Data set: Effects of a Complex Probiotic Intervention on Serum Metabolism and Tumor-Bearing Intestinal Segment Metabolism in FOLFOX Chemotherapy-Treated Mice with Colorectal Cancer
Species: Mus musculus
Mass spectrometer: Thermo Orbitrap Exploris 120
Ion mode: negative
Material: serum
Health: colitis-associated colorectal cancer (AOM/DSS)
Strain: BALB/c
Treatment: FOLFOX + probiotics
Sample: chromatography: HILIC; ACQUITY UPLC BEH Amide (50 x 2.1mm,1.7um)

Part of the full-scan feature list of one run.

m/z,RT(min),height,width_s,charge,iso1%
723.514,0.31,3.0e6,5,1,54
780.586,0.31,2.9e6,5,-,-
890.586,0.31,2.8e6,2,-,-
1084.789,0.31,2.7e6,2,1,72
726.540,0.31,2.6e6,4,-,-
223.133,0.31,2.6e6,3,-,-
509.455,0.31,2.3e6,3,-,-
847.578,0.33,9.6e6,3,1,50
819.547,0.33,9.3e6,3,1,55
821.561,0.33,7.4e6,2,1,48
867.546,0.33,3.8e6,3,1,48
249.006,0.34,1.0e7,3,-,-
761.578,0.34,8.3e6,3,1,36
764.553,0.34,5.4e6,3,-,-
1066.834,0.34,3.0e6,5,1,51
254.980,0.35,7.2e7,3,1,6
377.235,0.35,6.7e6,4,1,23
335.077,0.35,5.7e6,5,-,-
337.234,0.35,2.6e6,5,-,-
363.250,0.35,2.4e6,5,-,-
175.024,0.35,2.4e6,3,-,-
361.234,0.35,2.3e6,5,-,-
429.193,0.36,1.0e7,3,-,-
375.219,0.36,6.8e6,5,1,23
379.250,0.36,4.2e6,4,-,-
627.460,0.36,2.0e6,3,-,-
327.231,0.37,4.1e8,3,1,24
561.486,0.37,2.4e7,3,1,35
563.502,0.37,2.2e7,3,1,42
565.517,0.37,1.1e7,3,1,39
631.469,0.37,7.2e6,3,1,48
583.469,0.37,7.0e6,3,1,40
607.470,0.37,5.5e6,3,-,-
585.484,0.37,4.9e6,3,1,40
567.533,0.37,3.3e6,3,1,50
673.444,0.37,3.1e6,3,-,-
629.451,0.37,2.5e6,3,-,-
255.232,0.38,1.4e9,3,1,17
253.216,0.38,7.9e7,3,1,17
277.216,0.38,4.6e7,3,-,-
427.177,0.38,4.5e7,3,1,25
535.471,0.38,3.0e7,3,1,41
511.471,0.38,2.5e7,3,-,-
537.486,0.38,2.0e7,3,1,34
263.022,0.38,2.0e7,3,1,14
559.470,0.38,1.9e7,3,1,40
344.152,0.38,1.5e7,3,-,-
539.502,0.38,1.4e7,3,1,35
655.470,0.38,1.3e7,2,-,-
182.045,0.38,4.0e6,4,-,-
399.182,0.38,3.6e6,3,-,-
677.450,0.38,3.1e6,3,-,-
317.210,0.40,6.9e7,3,1,22
227.200,0.40,4.9e7,3,-,-
241.216,0.40,1.4e7,2,1,15
351.219,0.40,1.3e7,4,1,18
225.185,0.40,1.1e7,3,-,-
249.184,0.40,9.7e6,3,-,-
251.200,0.40,6.8e6,2,-,-
223.169,0.40,6.8e6,3,-,-
533.454,0.40,4.5e6,4,1,41
325.216,0.40,4.0e6,3,-,-
171.055,0.40,3.8e6,3,-,-
403.268,0.40,3.6e6,2,-,-
509.455,0.40,3.1e6,4,-,-
173.071,0.40,3.0e6,3,-,-
213.185,0.40,2.6e6,3,-,-
215.001,0.40,2.2e6,13,-,-
167.060,0.40,2.0e6,3,-,-
319.226,0.41,1.1e9,2,1,22
343.226,0.41,2.0e8,2,1,23
237.148,0.41,3.8e7,2,-,-
345.242,0.41,2.2e7,3,-,-
301.216,0.41,1.8e7,3,1,19
347.257,0.41,1.4e7,3,-,-
321.242,0.41,1.4e7,2,-,-
199.169,0.41,1.2e7,3,-,-
299.257,0.41,9.1e6,2,-,-
197.154,0.41,4.0e6,3,-,-
157.122,0.42,7.4e7,2,1,10
295.226,0.42,3.2e7,3,1,20
297.242,0.42,1.6e7,3,1,20
359.221,0.42,5.0e6,2,-,-
171.138,0.42,4.8e6,2,-,-
293.210,0.42,4.4e6,3,-,-
169.122,0.42,4.2e6,2,-,-
195.138,0.42,4.0e6,3,-,-
183.138,0.42,3.8e6,3,-,-
859.528,0.42,2.2e6,2,1,51
748.519,0.42,2.0e6,3,-,-
335.221,0.43,2.4e7,3,1,20
130.058,0.43,2.4e7,3,1,8
241.179,0.43,9.8e6,2,-,-
221.153,0.43,5.8e6,3,-,-
279.195,0.43,5.7e6,3,-,-
267.195,0.43,3.3e6,3,-,-
269.211,0.43,3.2e6,3,-,-
129.050,0.43,2.5e6,3,-,-
758.575,0.44,4.2e7,2,1,48
431.209,0.44,2.3e7,3,1,22
447.132,0.44,1.8e7,2,1,21
698.554,0.44,1.3e7,2,-,-
158.201,0.44,1.1e7,3,-,-
239.164,0.44,9.4e6,3,1,15
143.107,0.44,7.1e6,3,-,-
815.527,0.44,5.5e6,2,1,41
557.455,0.44,4.2e6,3,1,39
185.117,0.44,3.5e6,3,-,-
971.656,0.44,3.4e6,2,1,61
763.554,0.44,2.7e6,2,-,-
233.117,0.44,2.1e6,3,-,-
817.537,0.44,2.0e6,2,1,64
80.916,0.45,3.8e7,2,-,-
78.918,0.45,3.5e7,2,-,-
778.480,0.45,7.1e6,2,1,42
196.027,0.45,3.4e6,4,-,-
94.980,0.45,3.2e6,8,-,-
793.541,0.45,2.3e6,3,1,53
795.558,0.45,2.3e6,3,1,41
769.543,0.45,2.0e6,3,1,51
297.133,0.46,1.8e7,3,1,18
761.578,0.46,6.4e6,7,1,42
377.059,0.46,3.5e6,3,-,-
251.127,0.46,2.4e6,3,-,-
213.148,0.46,2.0e6,3,-,-
78.918,0.47,9.5e7,4,-,-
202.050,0.47,3.0e7,3,1,11
357.154,0.47,4.5e6,3,1,22
379.056,0.47,3.6e6,3,-,-
449.149,0.47,2.1e6,5,1,20
313.237,0.47,2.0e6,5,-,-
115.039,0.48,7.1e7,4,1,5
129.091,0.48,2.2e6,3,-,-
80.916,0.49,9.7e7,4,-,-
207.101,0.49,5.6e6,3,1,11
423.237,0.49,4.7e6,3,1,23
359.184,0.50,6.7e6,4,1,24
141.016,0.52,3.3e6,9,1,5
876.608,0.53,8.7e6,3,1,56
904.640,0.53,5.3e6,3,1,62
906.658,0.53,5.1e6,3,1,51
880.641,0.53,3.2e6,3,1,48
149.060,0.54,1.5e7,3,1,10
852.608,0.54,4.9e6,3,1,56
848.577,0.54,4.4e6,3,1,62
828.587,0.54,4.2e6,4,1,50
878.628,0.54,4.1e6,2,1,46
183.065,0.54,4.1e6,6,1,10
895.578,0.54,3.6e6,3,1,51
151.050,0.54,2.6e6,3,-,-
850.593,0.54,2.5e6,4,1,54
882.660,0.54,2.2e6,3,-,-
982.648,0.54,2.0e6,2,-,-
196.010,0.54,2.0e6,3,-,-
868.603,0.55,9.9e7,3,1,51
892.603,0.55,9.2e7,3,1,54
802.571,0.55,3.2e7,3,1,52
890.587,0.55,2.1e7,3,1,54
824.576,0.55,4.4e6,3,1,59
115.076,0.55,4.2e6,3,-,-
99.178,0.55,3.8e6,3,-,-
113.024,0.55,3.4e6,3,-,-
96.064,0.55,3.3e6,2,-,-
800.554,0.55,2.8e6,3,1,61
832.617,0.55,2.7e6,3,1,59
871.576,0.55,2.7e6,3,1,58
888.571,0.55,2.6e6,3,1,64
96.623,0.55,2.0e6,3,-,-
864.572,0.56,1.3e8,3,1,55
774.540,0.56,9.1e7,3,1,50
778.571,0.56,3.6e7,5,1,49
111.019,0.56,2.1e7,3,-,-
804.585,0.56,1.9e7,5,1,49
772.524,0.56,1.1e7,3,1,49
86.060,0.56,4.0e6,3,-,-
878.582,0.56,3.1e6,3,1,65
867.546,0.56,3.1e6,3,-,-
96.175,0.56,2.9e6,3,-,-
854.584,0.56,2.8e6,3,1,51
248.079,0.56,2.3e6,7,2,31
345.205,0.56,2.2e6,5,1,29
840.572,0.57,7.8e7,3,1,52
750.540,0.57,7.7e7,4,1,46
746.509,0.57,6.7e7,3,1,47
776.554,0.57,3.8e7,3,1,46
93.397,0.57,3.3e6,3,-,-
83.394,0.57,3.3e6,3,-,-
82.946,0.57,2.9e6,3,-,-
760.525,0.57,2.6e6,4,1,47
844.603,0.58,1.4e8,4,1,49
722.509,0.58,4.7e7,3,1,43
842.586,0.58,4.4e7,3,1,47
748.523,0.58,2.9e7,4,1,45
780.586,0.58,2.2e7,7,1,48
93.845,0.58,5.8e6,4,-,-
790.532,0.58,4.7e6,5,1,59
847.578,0.58,3.6e6,6,-,-
808.617,0.58,3.2e6,8,1,48
93.957,0.58,2.7e6,4,-,-
858.617,0.58,2.5e6,3,1,41
786.504,0.58,2.2e6,3,1,51
736.525,0.58,2.1e6,4,1,53
80.279,0.58,2.0e6,3,-,-
766.535,0.59,1.2e7,5,-,-
90.730,0.59,9.5e6,2,-,-
754.570,0.59,9.2e6,6,-,-
764.517,0.59,6.4e6,5,1,36
830.587,0.59,5.9e6,5,1,54
788.517,0.59,2.9e6,5,1,45
241.082,0.59,2.2e6,3,-,-
816.573,0.60,2.3e8,5,1,49
818.587,0.60,1.1e8,5,1,45
819.549,0.60,6.1e6,5,-,-
90.842,0.60,4.8e6,5,-,-
821.561,0.60,4.0e6,6,1,38
90.954,0.60,3.8e6,5,-,-
814.556,0.60,2.6e6,5,1,45
501.298,0.63,3.6e6,5,1,25
728.556,0.64,3.4e7,3,1,47
742.535,0.64,2.7e7,3,1,42
726.540,0.64,2.3e7,5,1,47
700.525,0.64,1.9e7,4,1,41
756.587,0.64,1.8e7,3,1,43
792.573,0.64,1.6e7,5,1,48
714.504,0.64,1.4e7,3,1,42
698.510,0.64,1.3e7,5,1,40
329.174,0.64,1.3e7,3,1,23
716.520,0.64,1.2e7,3,1,43
762.504,0.64,1.1e7,5,1,47
738.504,0.64,9.3e6,4,1,47
702.539,0.64,7.8e6,3,1,39
740.519,0.64,7.6e6,3,1,53
758.601,0.64,6.1e6,3,1,42
767.538,0.64,5.7e6,5,1,41
331.190,0.64,4.4e6,3,1,20
165.055,0.64,4.4e6,5,1,9
755.575,0.64,4.1e6,6,-,-
820.557,0.64,3.3e6,7,-,-
359.184,0.64,2.9e6,4,1,21
101.024,0.64,2.8e6,11,-,-
256.235,0.64,2.5e6,7,-,-
463.341,0.64,2.3e6,3,1,28
119.975,0.64,2.1e6,17,-,-
509.237,0.64,2.0e6,4,1,22
307.093,0.65,1.3e7,3,1,16
283.263,0.65,6.9e6,5,1,19
171.102,0.65,4.2e6,3,-,-
883.530,0.65,4.1e6,5,1,52
507.221,0.65,2.4e6,4,1,40
899.565,0.65,2.3e6,5,1,55
188.071,0.65,2.0e6,3,-,-
121.029,0.66,8.1e6,4,1,10
94.980,0.66,3.5e6,7,-,-
159.102,0.66,3.3e6,5,-,-
898.576,0.66,2.0e6,5,-,-
113.024,0.67,2.1e7,7,1,6
87.008,0.67,1.3e7,7,-,-
131.034,0.67,9.7e6,8,1,6
111.019,0.67,7.5e6,3,-,-
177.039,0.67,6.8e6,8,1,8
149.045,0.67,5.4e6,8,-,-
85.029,0.67,5.2e6,7,-,-
71.013,0.67,3.8e6,7,-,-
117.019,0.67,2.3e6,7,-,-
227.066,0.68,2.2e7,4,1,11
89.024,0.68,9.2e6,7,1,4
287.087,0.68,7.9e6,4,1,11
122.975,0.68,3.3e6,24,-,-
131.071,0.68,3.2e6,7,-,-
263.043,0.68,2.4e6,4,1,11
225.112,0.69,2.2e6,6,-,-
141.016,0.70,3.9e6,5,-,-
213.016,0.70,2.3e6,13,-,-
242.175,0.72,3.9e6,4,1,14
844.565,0.76,2.3e6,9,1,49
846.581,0.76,2.1e6,9,-,-
265.055,0.77,4.9e6,11,1,11
872.597,0.77,2.1e6,10,1,59
197.006,0.85,2.8e6,9,1,8
87.008,0.86,8.9e7,11,1,4
87.008,0.88,8.3e7,7,-,-
307.028,0.90,2.8e6,7,1,11
197.031,0.91,1.5e8,7,1,7
417.050,0.91,1.1e7,5,1,14
433.024,0.91,6.1e6,5,1,15
653.044,0.91,2.4e6,4,1,23
237.060,0.91,2.2e6,6,1,11
122.975,0.91,2.2e6,17,-,-
198.028,0.91,2.1e6,6,-,-
165.004,0.91,2.1e6,7,1,7
637.070,0.91,2.0e6,4,1,23
89.024,0.92,4.1e6,11,-,-
117.055,0.96,6.0e6,13,1,6
204.065,0.96,4.4e6,13,1,13
141.016,1.06,4.6e6,22,-,-
89.024,1.08,5.5e6,6,-,-
865.640,1.08,2.4e6,7,1,55
149.045,1.09,7.9e6,6,1,6
209.066,1.09,2.4e6,5,1,8
185.021,1.12,1.7e7,5,1,5
243.061,1.12,1.5e7,4,1,10
306.056,1.12,6.9e6,4,1,10
361.200,1.12,3.6e6,8,1,21
228.027,1.12,2.3e6,13,-,-
279.038,1.13,5.5e7,5,1,10
284.087,1.15,4.5e6,5,1,13
92.928,1.15,4.3e6,14,-,-
320.064,1.15,3.8e6,5,1,13
94.925,1.15,2.8e6,30,-,-
108.901,1.15,2.5e6,11,-,-
281.053,1.22,2.8e7,5,1,10
124.991,1.22,1.1e7,4,-,-
135.031,1.25,4.9e7,6,1,5
171.007,1.25,1.0e7,6,1,6
215.013,1.25,3.7e6,24,-,-
213.016,1.34,1.1e7,24,-,-
839.580,1.44,4.0e6,16,1,53
124.991,1.46,1.1e7,5,-,-
157.036,1.51,1.3e8,6,1,4
841.596,1.51,1.2e7,13,1,50
193.012,1.51,9.3e6,5,1,4
114.030,1.51,5.3e6,6,1,3
97.004,1.51,4.0e6,6,-,-
158.033,1.51,2.0e6,5,-,-
847.643,1.58,1.4e7,11,1,52
845.628,1.58,6.2e6,10,1,53
739.550,1.61,6.8e6,7,1,41
89.024,1.65,4.3e6,11,-,-
103.039,1.66,1.8e7,3,1,10
166.017,1.66,6.4e6,3,-,-
206.081,1.66,5.6e6,3,-,-
196.027,1.66,3.8e6,3,-,-
202.107,1.66,2.8e6,3,-,-
152.001,1.66,2.7e6,3,-,-
245.011,1.68,5.7e6,2,-,-
819.612,1.68,5.3e6,3,1,46
791.580,1.68,5.1e6,3,1,74
82.060,1.68,4.3e6,2,-,-
220.064,1.68,4.0e6,3,1,8
258.990,1.68,3.5e6,3,-,-
817.596,1.68,3.1e6,3,1,45
167.020,1.68,3.0e6,3,-,-
209.031,1.68,2.7e6,3,-,-
117.019,1.68,2.7e6,4,-,-
259.012,1.68,2.5e6,3,-,-
514.282,1.68,2.3e6,3,1,27
579.388,1.68,2.2e6,3,1,47
737.535,1.69,2.3e8,7,1,43
765.564,1.69,3.9e7,4,1,45
103.040,1.69,3.6e7,4,1,5
192.066,1.69,2.0e7,3,1,11
763.549,1.69,1.6e7,4,-,-
300.038,1.69,1.5e7,3,-,-
181.050,1.69,8.5e6,3,1,10
188.034,1.69,6.3e6,3,1,13
139.984,1.69,5.8e6,3,-,-
751.549,1.69,4.1e6,5,1,51
180.999,1.69,4.0e6,11,1,4
811.465,1.69,3.2e6,3,1,49
134.894,1.69,3.1e6,3,-,-
82.170,1.69,2.9e6,7,-,-
761.535,1.69,2.2e6,3,-,-
789.566,1.69,2.1e6,5,1,75
215.032,1.69,2.1e6,4,-,-
199.037,1.70,6.0e7,4,1,7
735.518,1.70,1.4e7,8,1,47
395.098,1.70,4.3e6,3,1,19
795.492,1.70,3.9e6,5,1,44
129.019,1.70,2.2e6,3,-,-
223.081,1.71,1.2e7,4,1,9
84.620,1.71,4.2e6,2,-,-
242.996,1.71,3.5e6,3,1,11
263.058,1.71,2.1e6,3,-,-
789.609,1.72,1.1e7,5,1,52
787.593,1.72,3.3e6,5,1,50
764.552,1.73,1.9e7,9,-,-
84.620,1.73,8.4e6,2,-,-
687.538,1.73,6.4e6,8,1,46
281.247,1.73,3.9e6,86,-,-
805.604,1.73,2.1e6,7,1,58
84.731,1.74,3.8e6,3,-,-
761.579,1.75,2.0e8,5,1,46
183.081,1.75,4.3e7,3,1,10
178.050,1.75,1.1e7,3,1,10
885.645,1.75,4.3e6,3,1,55
180.033,1.75,2.8e6,3,-,-
261.042,1.76,1.7e7,3,1,12
759.562,1.76,1.5e7,6,1,43
84.620,1.76,9.3e6,3,-,-
723.518,1.76,6.6e6,9,1,41
188.092,1.76,2.7e6,3,-,-
117.055,1.76,2.0e6,3,-,-
747.562,1.77,1.0e7,6,1,46
172.097,1.77,5.3e6,3,1,8
626.343,1.79,8.2e6,5,-,-
602.299,1.79,4.9e6,7,1,36
616.468,1.79,2.8e6,3,1,35
273.006,1.80,1.6e7,4,1,11
602.344,1.80,8.3e6,5,1,33
245.092,1.80,7.4e6,3,1,13
